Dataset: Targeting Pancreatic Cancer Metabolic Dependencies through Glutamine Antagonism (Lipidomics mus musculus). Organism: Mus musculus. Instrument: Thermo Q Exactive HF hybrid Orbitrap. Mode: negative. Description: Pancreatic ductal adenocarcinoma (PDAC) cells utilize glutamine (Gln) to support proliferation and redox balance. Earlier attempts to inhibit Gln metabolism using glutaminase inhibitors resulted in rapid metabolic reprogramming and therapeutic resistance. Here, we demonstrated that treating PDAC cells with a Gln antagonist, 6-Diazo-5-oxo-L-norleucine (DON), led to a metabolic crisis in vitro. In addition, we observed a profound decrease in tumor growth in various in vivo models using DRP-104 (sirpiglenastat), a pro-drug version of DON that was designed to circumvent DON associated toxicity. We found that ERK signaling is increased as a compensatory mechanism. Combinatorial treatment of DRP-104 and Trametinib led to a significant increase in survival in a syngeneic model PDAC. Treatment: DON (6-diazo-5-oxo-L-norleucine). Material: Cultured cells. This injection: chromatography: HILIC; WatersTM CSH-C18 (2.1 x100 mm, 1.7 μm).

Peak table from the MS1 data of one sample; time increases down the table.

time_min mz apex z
2.68 469.3277 2.3e4 1
2.68 578.2743 2.1e4 -
2.68 447.0639 1.8e4 -
2.68 491.2794 1.3e4 -
2.68 592.2901 1.2e4 -
2.68 421.2989 9.9e3 -
2.68 480.9540 9.8e3 -
2.68 660.2782 6.2e3 -
2.70 479.2834 2.9e4 1
2.70 553.2950 1.4e4 -
2.70 426.9331 6.3e3 -
2.72 540.3306 3.3e4 1
2.72 480.3095 1.6e4 -
2.72 622.3341 1.1e4 -
2.74 681.3238 8.2e3 -
2.76 524.2994 1.5e4 1
2.81 358.2389 7.4e3 -
2.83 586.4001 1.0e4 -
2.83 737.3978 8.4e3 1
2.85 573.3908 5.2e4 1
2.85 566.3469 2.4e4 -
2.85 655.3943 1.7e4 1
2.85 513.3692 1.4e4 1
2.85 452.2786 1.3e4 1
2.85 669.4100 9.6e3 1
2.85 563.3620 7.1e3 -
2.85 590.3809 6.6e3 1
2.85 648.3505 6.5e3 1
2.87 401.0866 2.4e4 -
2.87 506.3254 6.7e3 -
2.89 411.2755 6.8e3 1
2.96 461.2914 2.3e4 1
2.96 437.2467 9.6e3 1
2.96 447.2756 7.5e3 1
2.98 355.2281 6.1e4 1
2.98 478.2942 4.3e4 1
2.98 444.2040 3.8e4 1
2.98 485.3381 7.8e3 1
3.03 538.3519 1.8e4 1
3.07 367.1892 2.3e4 1
